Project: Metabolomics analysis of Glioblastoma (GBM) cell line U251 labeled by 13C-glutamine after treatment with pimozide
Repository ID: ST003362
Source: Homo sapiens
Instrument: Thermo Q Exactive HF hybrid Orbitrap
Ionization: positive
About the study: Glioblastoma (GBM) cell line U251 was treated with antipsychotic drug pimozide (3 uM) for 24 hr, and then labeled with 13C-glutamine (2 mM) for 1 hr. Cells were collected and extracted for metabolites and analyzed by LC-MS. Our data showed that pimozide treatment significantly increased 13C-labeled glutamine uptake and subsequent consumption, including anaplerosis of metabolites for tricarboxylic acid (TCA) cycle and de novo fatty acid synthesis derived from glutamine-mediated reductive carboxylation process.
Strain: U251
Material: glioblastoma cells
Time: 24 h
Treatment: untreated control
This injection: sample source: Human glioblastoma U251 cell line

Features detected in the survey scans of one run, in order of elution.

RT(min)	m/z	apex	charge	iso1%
17.42	223.132	3.1e5	-	-
17.42	305.135	1.9e5	1	17
17.42	208.190	1.6e5	-	-
17.44	239.163	4.5e5	-	-
17.44	327.140	6.5e5	1	16
17.44	158.154	4.8e5	1	9
17.45	343.114	2.4e5	1	16
17.46	285.203	4.0e5	-	-
17.46	297.168	2.3e5	1	16
17.47	217.079	1.8e5	-	-
17.48	462.234	7.9e5	1	31
17.48	241.143	1.8e5	-	-
17.49	172.169	2.8e5	1	11
17.49	267.157	1.8e5	1	14
17.50	286.164	1.6e5	1	16
17.50	322.185	5.5e5	-	-
17.50	336.201	1.7e5	-	-
17.50	187.126	7.0e5	1	15
17.51	368.263	4.5e5	1	21
17.51	269.174	2.2e5	-	-
17.51	341.156	1.9e5	-	-
17.52	219.174	1.1e6	1	17
17.53	332.188	7.2e5	1	19
17.53	272.185	2.9e5	1	18
17.55	237.148	3.5e5	-	-
17.55	351.177	2.0e5	1	17
17.55	325.199	1.6e5	1	20
17.56	401.178	3.5e5	1	19
17.57	309.167	1.5e5	1	19
17.58	304.175	2.1e5	-	-
17.59	265.177	1.5e5	-	-
17.59	169.122	2.3e5	1	11
17.59	123.117	2.5e5	-	-
17.60	167.143	5.7e5	1	12
17.60	207.135	2.2e5	-	-
17.60	185.153	6.7e5	-	-
17.60	258.206	2.7e5	1	15
17.61	239.127	9.5e5	1	15
17.61	163.075	6.9e5	-	-
17.61	235.180	6.1e5	1	15
17.61	218.154	2.0e5	-	-
17.64	121.101	8.1e5	1	10
17.64	203.143	2.4e5	1	16
17.64	227.164	2.0e5	-	-
17.64	221.153	1.1e6	1	16
17.64	181.122	9.0e5	1	13
17.64	139.112	3.6e5	1	11
17.64	199.180	2.8e5	1	12
17.64	246.169	1.9e5	-	-
17.64	163.111	1.5e5	-	-
17.66	227.125	4.6e5	1	11
17.67	158.154	1.1e6	1	10
17.67	222.169	9.9e5	-	-
17.67	87.044	9.5e5	1	5
17.67	288.216	4.4e5	-	-
17.70	380.227	1.6e5	1	29
17.70	385.183	4.2e5	1	22
17.70	285.169	2.5e5	1	12
17.71	307.096	1.6e5	-	-
17.72	293.172	7.9e5	1	16
17.72	271.190	4.8e5	-	-
17.72	316.211	1.7e5	1	22
17.72	235.190	1.7e5	-	-
17.72	277.141	1.7e5	1	18
17.73	172.169	1.6e5	-	-
17.73	255.159	3.8e5	-	-
17.73	223.096	1.7e5	-	-
17.73	267.060	1.6e5	-	-
17.74	149.023	4.1e5	1	9
17.74	242.174	1.7e5	-	-
17.74	251.127	5.4e5	-	-
17.75	223.169	4.1e5	1	14
17.75	311.146	2.4e5	1	17
17.75	233.117	1.7e5	-	-
17.75	163.111	2.3e5	1	12
17.79	343.295	2.1e5	1	23
17.80	276.180	1.8e5	-	-
17.81	296.242	1.8e5	1	19
17.82	272.184	2.6e5	-	-
17.83	307.151	1.6e5	1	18
17.83	225.148	2.1e5	1	14
17.85	193.158	2.4e5	-	-
17.85	255.195	2.3e5	-	-
17.85	211.169	2.3e5	-	-
17.86	229.199	1.1e6	1	9
17.86	266.151	5.0e5	-	-
17.86	268.188	2.0e5	1	19
17.86	172.169	1.5e5	-	-
17.86	340.268	3.1e5	1	20
17.88	243.099	1.7e5	1	16
17.88	99.044	1.5e5	-	-
17.90	109.101	5.0e5	1	9
17.91	274.201	7.5e5	1	18
17.91	292.175	1.6e5	-	-
17.92	257.174	1.5e5	-	-
17.93	272.185	3.4e5	-	-
17.93	158.154	8.0e5	1	9
17.94	163.111	3.4e5	1	12
17.94	92.037	2.0e5	-	-
17.94	274.274	4.5e5	-	-
